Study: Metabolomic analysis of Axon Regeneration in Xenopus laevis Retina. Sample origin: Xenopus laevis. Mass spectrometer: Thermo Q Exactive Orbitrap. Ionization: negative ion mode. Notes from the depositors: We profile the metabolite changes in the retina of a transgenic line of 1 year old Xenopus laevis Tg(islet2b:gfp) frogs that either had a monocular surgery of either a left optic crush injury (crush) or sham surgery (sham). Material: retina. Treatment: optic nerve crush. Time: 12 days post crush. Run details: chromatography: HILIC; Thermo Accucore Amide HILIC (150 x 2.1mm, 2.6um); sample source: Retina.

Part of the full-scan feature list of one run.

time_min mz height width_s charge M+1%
0.67 92.0057 3.5e5 18 - -
0.67 137.0081 7.8e4 6 - -
0.67 105.9592 4.2e4 4 - -
0.67 87.7209 2.5e4 7 - -
0.67 112.9866 1.7e4 10 - -
0.67 75.0074 1.5e4 6 - -
0.71 164.8352 2.2e5 7 - -
0.71 159.8685 2.2e5 6 - -
0.71 300.0966 3.0e4 14 - -
0.71 441.6812 1.9e4 13 - -
0.73 139.0009 4.2e5 4 - -
0.73 136.8609 4.0e5 4 - -
0.73 82.9706 3.8e5 10 - -
0.73 173.0843 3.7e5 4 1 7
0.73 391.1892 3.6e5 4 1 21
0.73 220.8139 3.1e5 4 - -
0.73 196.8108 3.0e5 4 - -
0.73 218.8168 2.9e5 4 - -
0.73 138.8591 2.3e5 4 - -
0.73 180.8756 2.0e5 4 - -
0.73 164.0040 2.0e5 4 - -
0.73 190.9569 1.9e5 4 - -
0.73 257.8192 1.9e5 4 - -
0.73 345.1834 1.9e5 5 1 18
0.73 309.1015 1.8e5 4 - -
0.73 255.8221 1.7e5 4 - -
0.73 190.9998 1.7e5 4 - -
0.73 594.3222 1.7e5 4 - -
0.73 156.9956 1.5e5 4 - -
0.73 231.0707 1.5e5 4 1 12
0.73 135.9699 1.5e5 4 - -
0.73 386.0748 1.5e5 4 1 20
0.73 246.1247 1.5e5 4 - -
0.73 381.1602 1.4e5 4 1 14
0.73 232.1089 1.3e5 4 1 8
0.73 260.1405 1.3e5 6 - -
0.73 293.1794 1.3e5 4 - -
0.73 142.8956 1.3e5 4 - -
0.73 158.8458 1.1e5 4 - -
0.73 68.9944 1.1e5 20 - -
0.73 259.0011 1.1e5 4 - -
0.73 105.9592 1.0e5 4 - -
0.73 298.9430 1.0e5 10 - -
0.73 423.2230 9.4e4 4 - -
0.73 197.8021 9.1e4 6 - -
0.73 197.8124 8.6e4 4 - -
0.73 222.8110 8.4e4 6 - -
0.73 138.0045 8.3e4 10 - -
0.73 264.1355 8.1e4 5 - -
0.73 121.9120 7.9e4 4 - -
0.73 165.9021 7.9e4 4 - -
0.73 312.1720 7.5e4 5 - -
0.73 128.9585 7.4e4 4 - -
0.73 309.1743 7.2e4 4 - -
0.73 139.0060 7.0e4 4 - -
0.73 305.9632 6.9e4 5 - -
0.73 250.1115 6.9e4 4 - -
0.73 259.8163 6.8e4 4 - -
0.73 192.9540 6.5e4 4 - -
0.73 267.1438 6.5e4 4 - -
0.73 433.2359 6.4e4 7 - -
0.73 211.0178 6.1e4 4 - -
0.73 438.2433 5.9e4 4 - -
0.73 189.8574 5.8e4 5 - -
0.73 437.2216 5.8e4 3 - -
0.73 102.9556 5.4e4 4 - -
0.73 123.9102 5.3e4 4 - -
0.73 88.0027 5.3e4 6 - -
0.73 256.0494 5.2e4 5 - -
0.73 353.2005 5.0e4 3 - -
0.73 219.0902 4.9e4 6 - -
0.73 336.0779 4.7e4 12 - -
0.73 328.1280 4.5e4 9 - -
0.73 152.9245 4.5e4 4 - -
0.73 222.0800 4.4e4 7 - -
0.73 182.8737 4.4e4 4 - -
0.73 92.9267 4.4e4 10 - -
0.73 117.0182 4.3e4 6 - -
0.73 121.0032 4.2e4 5 - -
0.73 432.0964 4.1e4 4 - -
0.73 114.9887 3.9e4 4 - -
0.73 236.0958 3.8e4 4 - -
0.73 321.1027 3.7e4 16 - -
0.73 217.0419 3.7e4 4 - -
0.73 512.2951 3.7e4 5 - -
0.73 128.9319 3.6e4 5 - -
0.73 189.9309 3.5e4 9 - -
0.73 337.2058 3.5e4 6 - -
0.73 234.7613 3.5e4 4 - -
0.73 126.9348 3.4e4 8 - -
0.73 418.0809 3.4e4 9 - -
0.73 144.8939 3.4e4 9 - -
0.73 287.1514 3.4e4 14 - -
0.73 89.0231 3.4e4 6 - -
0.73 98.9056 3.3e4 7 - -
0.73 144.8926 3.2e4 10 - -
0.73 228.9938 3.2e4 15 - -
0.73 87.7171 3.1e4 6 - -
0.73 405.2045 3.1e4 9 - -
0.73 307.1949 3.0e4 3 - -
